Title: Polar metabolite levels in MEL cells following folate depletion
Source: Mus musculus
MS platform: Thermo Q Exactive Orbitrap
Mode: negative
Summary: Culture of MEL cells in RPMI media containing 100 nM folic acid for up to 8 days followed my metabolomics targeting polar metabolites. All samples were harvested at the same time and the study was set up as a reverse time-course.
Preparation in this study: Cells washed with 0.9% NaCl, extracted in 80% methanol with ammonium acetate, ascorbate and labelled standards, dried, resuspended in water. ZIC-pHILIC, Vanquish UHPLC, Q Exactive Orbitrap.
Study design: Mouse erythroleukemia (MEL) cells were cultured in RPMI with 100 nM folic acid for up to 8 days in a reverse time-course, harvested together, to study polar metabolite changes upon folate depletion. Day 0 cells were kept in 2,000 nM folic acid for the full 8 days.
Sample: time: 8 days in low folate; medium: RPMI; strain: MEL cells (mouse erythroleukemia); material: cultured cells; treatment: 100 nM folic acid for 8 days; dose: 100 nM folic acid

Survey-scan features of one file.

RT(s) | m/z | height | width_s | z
551 | 390.038 | 1.8e5 | 11 | -
551 | 406.045 | 1.6e5 | 11 | -
551 | 368.039 | 1.5e5 | 9 | -
551 | 692.118 | 1.3e5 | 9 | 1
551 | 426.071 | 1.3e5 | 11 | -
551 | 74.994 | 1.2e5 | 20 | -
551 | 359.121 | 1.2e5 | 16 | -
551 | 407.065 | 1.1e5 | 11 | -
551 | 419.069 | 1.0e5 | 11 | -
551 | 313.005 | 1.0e5 | 14 | -
551 | 141.005 | 8.8e4 | 14 | -
551 | 408.048 | 7.6e4 | 11 | -
551 | 399.043 | 6.8e4 | 9 | -
551 | 164.057 | 6.0e4 | 9 | -
551 | 129.092 | 5.4e4 | 16 | -
554 | 347.027 | 4.6e5 | 20 | -
554 | 95.980 | 3.8e5 | 29 | -
554 | 390.050 | 3.7e5 | 18 | -
554 | 333.048 | 2.1e5 | 9 | -
556 | 319.080 | 4.6e5 | 11 | -
556 | 73.570 | 2.9e5 | 9 | -
556 | 73.569 | 2.0e5 | 9 | -
558 | 337.090 | 5.2e5 | 14 | -
558 | 146.059 | 4.9e5 | 9 | -
558 | 386.067 | 4.3e5 | 7 | -
562 | 519.097 | 2.5e5 | 11 | -
571 | 515.233 | 3.7e4 | 29 | 1
573 | 505.080 | 7.9e4 | 20 | -
580 | 501.218 | 4.4e4 | 32 | -
580 | 506.055 | 4.3e4 | 11 | 1
592 | 315.070 | 4.9e5 | 9 | -
593 | 507.079 | 4.8e4 | 14 | 1
595 | 184.002 | 4.1e5 | 9 | -
595 | 338.074 | 3.6e5 | 7 | -
595 | 278.003 | 3.2e5 | 23 | -
597 | 186.026 | 4.2e5 | 14 | -
597 | 200.025 | 3.9e5 | 9 | -
597 | 175.044 | 3.4e5 | 14 | -
597 | 98.025 | 2.9e5 | 11 | -
599 | 123.902 | 4.9e5 | 76 | -
599 | 558.067 | 4.8e5 | 11 | -
600 | 510.159 | 3.9e4 | 14 | 1
601 | 334.127 | 4.7e5 | 9 | -
601 | 301.066 | 4.3e5 | 11 | -
601 | 88.004 | 4.2e5 | 27 | -
601 | 443.106 | 2.2e5 | 9 | -
601 | 175.078 | 1.9e5 | 11 | -
601 | 116.036 | 1.7e5 | 115 | -
601 | 163.025 | 1.7e5 | 9 | -
601 | 372.040 | 1.6e5 | 11 | -
601 | 301.054 | 1.6e5 | 9 | -
604 | 133.028 | 3.6e5 | 14 | -
604 | 130.088 | 3.1e5 | 131 | -
604 | 365.038 | 2.9e5 | 23 | -
604 | 187.988 | 2.9e5 | 11 | -
604 | 437.022 | 2.5e5 | 18 | -
604 | 169.987 | 1.8e5 | 9 | -
604 | 130.015 | 1.6e5 | 43 | -
606 | 172.011 | 4.6e5 | 9 | -
606 | 300.050 | 3.2e5 | 18 | -
606 | 349.042 | 3.1e5 | 32 | -
606 | 114.056 | 2.6e5 | 44 | -
606 | 171.007 | 2.6e5 | 9 | -
606 | 131.980 | 1.7e5 | 11 | -
606 | 116.983 | 1.6e5 | 34 | -
606 | 131.991 | 1.6e5 | 9 | -
606 | 356.977 | 1.5e5 | 16 | -
606 | 283.265 | 1.4e5 | 69 | -
606 | 125.900 | 1.2e5 | 9 | -
606 | 506.065 | 1.1e5 | 7 | 1
608 | 466.004 | 4.0e5 | 18 | -
608 | 215.005 | 2.5e5 | 25 | -
608 | 247.049 | 1.3e5 | 14 | -
608 | 265.021 | 1.2e5 | 21 | -
610 | 513.089 | 4.4e5 | 11 | 1
610 | 95.980 | 3.7e5 | 216 | -
610 | 447.993 | 3.7e5 | 16 | -
610 | 135.945 | 2.2e5 | 64 | -
610 | 211.002 | 2.1e5 | 16 | -
610 | 186.026 | 1.0e5 | 11 | -
610 | 663.136 | 9.2e4 | 9 | -
610 | 127.052 | 6.2e4 | 34 | -
613 | 130.051 | 1.7e5 | 60 | -
613 | 125.047 | 1.6e5 | 9 | -
613 | 256.237 | 1.0e5 | 58 | -
613 | 80.965 | 7.7e4 | 53 | -
613 | 168.082 | 6.5e4 | 18 | -
613 | 115.077 | 6.1e4 | 9 | -
615 | 804.094 | 1.9e5 | 14 | -
615 | 429.060 | 1.4e5 | 11 | -
615 | 142.051 | 1.1e5 | 44 | -
615 | 409.009 | 1.1e5 | 30 | -
615 | 226.997 | 9.9e4 | 16 | -
615 | 206.031 | 7.8e4 | 11 | -
615 | 154.062 | 5.8e4 | 9 | -
617 | 628.061 | 4.8e5 | 18 | 1
617 | 323.030 | 3.5e5 | 14 | -
617 | 289.021 | 3.0e5 | 23 | -
617 | 166.055 | 2.7e5 | 27 | -
617 | 174.963 | 1.8e5 | 16 | -
617 | 234.026 | 1.8e5 | 14 | -
617 | 322.045 | 1.6e5 | 14 | -
617 | 281.249 | 1.2e5 | 16 | -
617 | 129.056 | 1.1e5 | 162 | -
617 | 191.998 | 9.3e4 | 9 | -
617 | 228.997 | 8.0e4 | 14 | -
617 | 137.036 | 7.8e4 | 30 | -
617 | 101.061 | 7.3e4 | 14 | -
617 | 501.218 | 6.3e4 | 9 | -
617 | 158.083 | 6.1e4 | 9 | -
617 | 118.999 | 5.8e4 | 11 | -
620 | 76.970 | 4.2e5 | 43 | -
620 | 127.999 | 3.9e5 | 44 | -
620 | 96.978 | 3.7e5 | 39 | -
620 | 243.099 | 2.6e5 | 14 | -
620 | 164.057 | 2.5e5 | 25 | -
620 | 203.068 | 1.9e5 | 14 | -
620 | 306.068 | 1.7e5 | 9 | -
620 | 120.030 | 1.6e5 | 9 | -
620 | 73.030 | 1.5e5 | 30 | -
620 | 394.064 | 1.0e5 | 27 | -
620 | 171.140 | 9.5e4 | 41 | -
620 | 274.105 | 8.3e4 | 21 | -
620 | 208.019 | 8.1e4 | 14 | -
620 | 710.054 | 8.0e4 | 9 | -
620 | 154.999 | 7.9e4 | 14 | -
620 | 160.950 | 7.8e4 | 53 | -
620 | 168.013 | 7.6e4 | 11 | -
620 | 132.868 | 6.7e4 | 9 | -
620 | 290.089 | 6.6e4 | 9 | -
620 | 157.087 | 6.5e4 | 14 | -
620 | 805.096 | 5.8e4 | 9 | -
622 | 392.053 | 3.7e5 | 39 | -
622 | 379.030 | 3.5e5 | 11 | -
622 | 135.971 | 2.5e5 | 55 | -
622 | 382.552 | 1.4e5 | 14 | -
622 | 367.029 | 1.3e5 | 28 | -
622 | 125.900 | 1.3e5 | 11 | -
622 | 338.990 | 1.2e5 | 9 | -
622 | 453.016 | 7.7e4 | 18 | -
622 | 179.057 | 5.6e4 | 21 | -
622 | 137.941 | 5.4e4 | 21 | -
622 | 407.045 | 5.0e4 | 14 | -
624 | 175.019 | 3.8e5 | 11 | -
624 | 294.994 | 3.8e5 | 25 | -
624 | 142.999 | 2.6e5 | 11 | -
624 | 171.042 | 2.2e5 | 14 | -
624 | 116.960 | 2.1e5 | 337 | -
624 | 325.185 | 1.9e5 | 333 | -
624 | 432.560 | 1.8e5 | 11 | -
624 | 78.959 | 1.3e5 | 21 | -
624 | 198.955 | 1.2e5 | 30 | -
624 | 367.077 | 1.1e5 | 23 | -
624 | 241.218 | 1.0e5 | 160 | -
624 | 175.088 | 9.4e4 | 14 | -
624 | 341.074 | 8.2e4 | 11 | -
624 | 166.044 | 7.4e4 | 28 | -
624 | 144.067 | 5.8e4 | 11 | -
624 | 72.970 | 4.9e4 | 9 | -
626 | 260.089 | 2.8e5 | 16 | -
626 | 363.099 | 2.5e5 | 18 | -
626 | 280.021 | 1.0e5 | 9 | -
626 | 372.972 | 9.3e4 | 25 | -
626 | 232.925 | 8.4e4 | 23 | -
626 | 138.020 | 7.4e4 | 53 | -
626 | 189.052 | 6.8e4 | 14 | -
626 | 113.000 | 6.8e4 | 32 | -
626 | 129.092 | 6.6e4 | 14 | -
626 | 410.565 | 6.2e4 | 11 | -
626 | 117.056 | 4.4e4 | 9 | -
626 | 134.961 | 3.4e4 | 18 | -
629 | 119.035 | 3.7e5 | 55 | -
629 | 144.976 | 2.0e5 | 311 | -
629 | 471.027 | 1.8e5 | 28 | 1
629 | 387.069 | 1.8e5 | 37 | -
629 | 246.978 | 9.5e4 | 16 | -
629 | 191.107 | 6.5e4 | 16 | -
629 | 86.033 | 5.2e4 | 16 | -
629 | 181.046 | 3.9e4 | 9 | -
631 | 142.999 | 4.7e5 | 16 | -
631 | 229.084 | 3.3e5 | 16 | -
631 | 147.036 | 1.6e5 | 16 | -
631 | 305.052 | 1.5e5 | 34 | -
631 | 511.964 | 1.4e5 | 13 | 1
631 | 425.004 | 1.4e5 | 21 | -
631 | 173.017 | 1.3e5 | 14 | -
631 | 321.047 | 1.3e5 | 18 | -
631 | 489.995 | 9.5e4 | 14 | -
631 | 399.046 | 8.7e4 | 23 | -
631 | 188.021 | 8.2e4 | 28 | -
631 | 152.036 | 7.7e4 | 51 | -
631 | 255.479 | 7.5e4 | 9 | -
631 | 339.201 | 7.4e4 | 28 | -
631 | 389.035 | 7.3e4 | 11 | -
631 | 160.026 | 7.1e4 | 12 | -
631 | 102.020 | 6.8e4 | 41 | -
631 | 140.966 | 6.5e4 | 16 | -
631 | 170.010 | 6.3e4 | 18 | -
631 | 539.068 | 5.9e4 | 21 | -
631 | 398.059 | 5.4e4 | 16 | -
631 | 157.051 | 5.0e4 | 9 | -
631 | 146.983 | 4.2e4 | 21 | -
633 | 247.031 | 3.9e5 | 12 | -
633 | 161.010 | 3.8e5 | 80 | -
633 | 71.014 | 3.5e5 | 25 | -
633 | 83.014 | 3.5e5 | 32 | -
633 | 130.999 | 2.4e5 | 23 | -
633 | 405.030 | 1.9e5 | 16 | -
633 | 335.027 | 1.6e5 | 18 | -
633 | 208.047 | 1.6e5 | 21 | -
633 | 487.022 | 1.4e5 | 16 | -
633 | 380.048 | 1.1e5 | 28 | -
633 | 361.040 | 1.1e5 | 12 | -
633 | 233.078 | 1.0e5 | 18 | -
633 | 293.014 | 9.5e4 | 12 | -
633 | 295.071 | 9.2e4 | 14 | -
633 | 293.998 | 7.4e4 | 21 | -
633 | 250.987 | 6.5e4 | 12 | -
633 | 118.051 | 6.3e4 | 9 | -
633 | 177.041 | 6.0e4 | 18 | -
633 | 505.032 | 5.7e4 | 12 | -
633 | 154.999 | 5.5e4 | 18 | -
633 | 369.023 | 5.4e4 | 9 | -
633 | 173.958 | 5.2e4 | 14 | -
633 | 164.981 | 5.2e4 | 14 | -
633 | 381.033 | 3.0e4 | 14 | -
636 | 75.009 | 3.5e5 | 53 | -
636 | 191.029 | 2.6e5 | 25 | -
636 | 166.055 | 2.5e5 | 132 | -
636 | 423.041 | 2.3e5 | 14 | -
636 | 213.002 | 2.2e5 | 18 | -
636 | 191.027 | 1.7e5 | 28 | -
636 | 313.005 | 1.6e5 | 32 | -
636 | 343.030 | 1.5e5 | 14 | -
636 | 390.983 | 1.5e5 | 21 | -
636 | 231.000 | 1.4e5 | 21 | -
636 | 217.017 | 1.3e5 | 28 | -
636 | 286.058 | 1.1e5 | 14 | -
636 | 441.051 | 8.5e4 | 12 | -
636 | 168.955 | 7.5e4 | 21 | -
636 | 281.029 | 7.2e4 | 12 | -
636 | 336.328 | 6.2e4 | 28 | -
636 | 157.087 | 5.7e4 | 21 | -
636 | 112.041 | 5.5e4 | 28 | -
636 | 502.982 | 5.1e4 | 9 | -
636 | 243.024 | 5.0e4 | 9 | -
636 | 275.003 | 4.4e4 | 12 | -
636 | 371.048 | 3.5e4 | 9 | -
638 | 384.052 | 5.2e5 | 23 | 1
638 | 163.025 | 4.2e5 | 21 | -
638 | 140.012 | 3.6e5 | 14 | -
638 | 96.978 | 2.3e5 | 12 | -
638 | 337.042 | 2.2e5 | 21 | -
638 | 191.011 | 2.1e5 | 12 | -
638 | 147.037 | 1.6e5 | 14 | -
638 | 129.025 | 1.3e5 | 16 | -
638 | 112.012 | 1.2e5 | 30 | -
638 | 102.028 | 1.1e5 | 23 | -
638 | 421.041 | 1.0e5 | 14 | -
638 | 129.039 | 8.5e4 | 60 | -
638 | 228.997 | 8.4e4 | 16 | -
638 | 100.012 | 8.1e4 | 28 | -
638 | 168.082 | 7.3e4 | 104 | -
638 | 191.108 | 7.0e4 | 14 | -
638 | 172.971 | 6.4e4 | 28 | -
638 | 115.077 | 6.4e4 | 16 | -
638 | 363.039 | 5.9e4 | 14 | -
638 | 212.003 | 5.3e4 | 9 | -
638 | 242.068 | 4.6e4 | 9 | -
638 | 147.077 | 4.6e4 | 9 | -
638 | 174.013 | 4.2e4 | 12 | -
638 | 128.980 | 3.3e4 | 12 | -
638 | 284.268 | 3.0e4 | 14 | -
638 | 103.040 | 2.9e4 | 9 | -
640 | 353.037 | 1.5e5 | 21 | -
640 | 125.900 | 1.3e5 | 12 | -
640 | 184.048 | 1.2e5 | 16 | -
640 | 336.063 | 1.1e5 | 12 | -
640 | 122.968 | 8.5e4 | 37 | -
640 | 420.073 | 8.4e4 | 23 | -
640 | 139.027 | 7.0e4 | 9 | -
643 | 426.059 | 3.4e5 | 21 | -
643 | 201.052 | 1.7e5 | 14 | -
643 | 322.045 | 1.2e5 | 14 | -
643 | 154.948 | 9.4e4 | 18 | -
643 | 204.999 | 6.9e4 | 14 | -
643 | 158.945 | 5.2e4 | 19 | -
643 | 278.053 | 4.8e4 | 18 | -
643 | 127.040 | 4.6e4 | 12 | -
643 | 210.018 | 4.3e4 | 9 | -
645 | 103.004 | 3.3e5 | 14 | -
645 | 406.033 | 2.6e5 | 23 | -
645 | 424.043 | 2.6e5 | 14 | -
645 | 219.063 | 1.6e5 | 14 | -
645 | 326.990 | 1.6e5 | 12 | -
645 | 330.954 | 1.5e5 | 12 | -
645 | 96.973 | 1.1e5 | 16 | -
645 | 245.007 | 1.1e5 | 14 | -
645 | 404.055 | 1.1e5 | 19 | -
645 | 310.980 | 9.7e4 | 14 | -
645 | 451.051 | 8.2e4 | 9 | -
645 | 280.036 | 6.8e4 | 14 | -
645 | 336.888 | 6.6e4 | 14 | -
645 | 118.999 | 5.9e4 | 14 | -
645 | 194.997 | 5.0e4 | 12 | -
645 | 427.027 | 4.7e4 | 9 | -
645 | 374.961 | 3.7e4 | 9 | -
647 | 357.001 | 5.1e5 | 19 | -
647 | 216.929 | 4.9e5 | 19 | -
647 | 412.884 | 3.3e5 | 12 | -
647 | 480.983 | 3.1e5 | 14 | -
647 | 118.952 | 3.0e5 | 21 | -
647 | 136.950 | 3.0e5 | 25 | -
647 | 152.928 | 2.9e5 | 30 | -
647 | 250.973 | 2.5e5 | 14 | -
647 | 273.002 | 2.5e5 | 16 | -
647 | 502.953 | 2.2e5 | 12 | 1
647 | 98.974 | 1.9e5 | 14 | -
647 | 136.962 | 1.6e5 | 21 | -
647 | 180.952 | 1.3e5 | 16 | -
647 | 314.994 | 1.3e5 | 16 | -
647 | 246.074 | 1.2e5 | 14 | -
647 | 512.824 | 1.2e5 | 8 | -
647 | 366.975 | 1.1e5 | 9 | -
647 | 296.983 | 9.7e4 | 14 | -
647 | 200.021 | 8.8e4 | 51 | -
647 | 216.917 | 8.4e4 | 9 | -
647 | 401.017 | 7.5e4 | 12 | -
647 | 270.987 | 7.1e4 | 14 | -
647 | 228.063 | 6.8e4 | 9 | -
647 | 412.871 | 6.7e4 | 12 | -
647 | 297.154 | 6.5e4 | 18 | -
647 | 91.022 | 6.5e4 | 32 | -
647 | 304.992 | 6.4e4 | 9 | -
647 | 403.557 | 6.4e4 | 12 | -
647 | 109.041 | 5.1e4 | 9 | -
647 | 125.036 | 4.9e4 | 51 | -
647 | 424.056 | 4.6e4 | 14 | -
650 | 292.924 | 4.7e5 | 12 | -
650 | 314.906 | 4.0e5 | 14 | -
650 | 254.914 | 2.6e5 | 19 | -
650 | 386.017 | 1.6e5 | 16 | -
650 | 334.881 | 1.2e5 | 16 | -
650 | 261.039 | 1.2e5 | 9 | -
650 | 198.918 | 1.1e5 | 14 | -
650 | 232.903 | 1.0e5 | 9 | -
650 | 125.900 | 8.4e4 | 9 | -
650 | 193.036 | 7.8e4 | 19 | -
650 | 252.925 | 7.0e4 | 16 | -
650 | 136.965 | 6.7e4 | 12 | -
650 | 532.843 | 6.5e4 | 9 | -
650 | 96.938 | 5.0e4 | 12 | -
650 | 510.862 | 4.6e4 | 8 | -
650 | 154.015 | 4.3e4 | 9 | -
650 | 294.030 | 4.2e4 | 12 | -
650 | 117.056 | 3.5e4 | 12 | -
650 | 106.023 | 3.3e4 | 9 | -
652 | 221.061 | 4.4e5 | 14 | -
652 | 350.043 | 3.1e5 | 12 | -
652 | 133.064 | 1.5e5 | 9 | -
652 | 629.139 | 1.1e5 | 9 | -
652 | 96.960 | 6.4e4 | 16 | -
652 | 127.040 | 6.0e4 | 14 | -
652 | 113.036 | 5.6e4 | 9 | -
652 | 90.028 | 4.6e4 | 12 | -
654 | 332.032 | 4.5e5 | 12 | -
654 | 76.970 | 3.5e5 | 248 | -
654 | 348.027 | 3.0e5 | 9 | -
654 | 230.992 | 2.3e5 | 12 | -
654 | 371.540 | 2.1e5 | 16 | 2
654 | 423.024 | 2.1e5 | 16 | -
654 | 744.089 | 1.6e5 | 14 | -
654 | 238.978 | 1.4e5 | 12 | -
654 | 252.974 | 1.4e5 | 9 | -
654 | 159.011 | 7.3e4 | 12 | -
654 | 172.971 | 7.2e4 | 16 | -
654 | 137.941 | 6.9e4 | 74 | -
654 | 199.002 | 6.5e4 | 14 | -
654 | 173.958 | 4.9e4 | 9 | -
654 | 172.995 | 4.2e4 | 9 | -
654 | 422.027 | 3.6e4 | 14 | -
656 | 316.037 | 5.2e5 | 12 | -
656 | 133.019 | 4.3e5 | 14 | -
656 | 308.993 | 2.6e5 | 9 | -
656 | 133.023 | 1.6e5 | 14 | -
656 | 133.056 | 1.6e5 | 9 | -
656 | 154.997 | 1.5e5 | 12 | -
656 | 177.004 | 1.1e5 | 21 | -
656 | 387.011 | 1.1e5 | 14 | -
656 | 348.039 | 9.4e4 | 9 | -
656 | 119.017 | 9.4e4 | 12 | -
656 | 96.985 | 8.4e4 | 51 | -
656 | 435.056 | 7.4e4 | 14 | -
656 | 378.983 | 5.4e4 | 14 | -
659 | 321.064 | 3.0e5 | 9 | -
659 | 445.055 | 2.0e5 | 14 | -
659 | 316.955 | 1.8e5 | 12 | -
659 | 277.034 | 1.7e5 | 12 | -
659 | 723.916 | 1.4e5 | 21 | -
659 | 201.038 | 1.3e5 | 9 | -
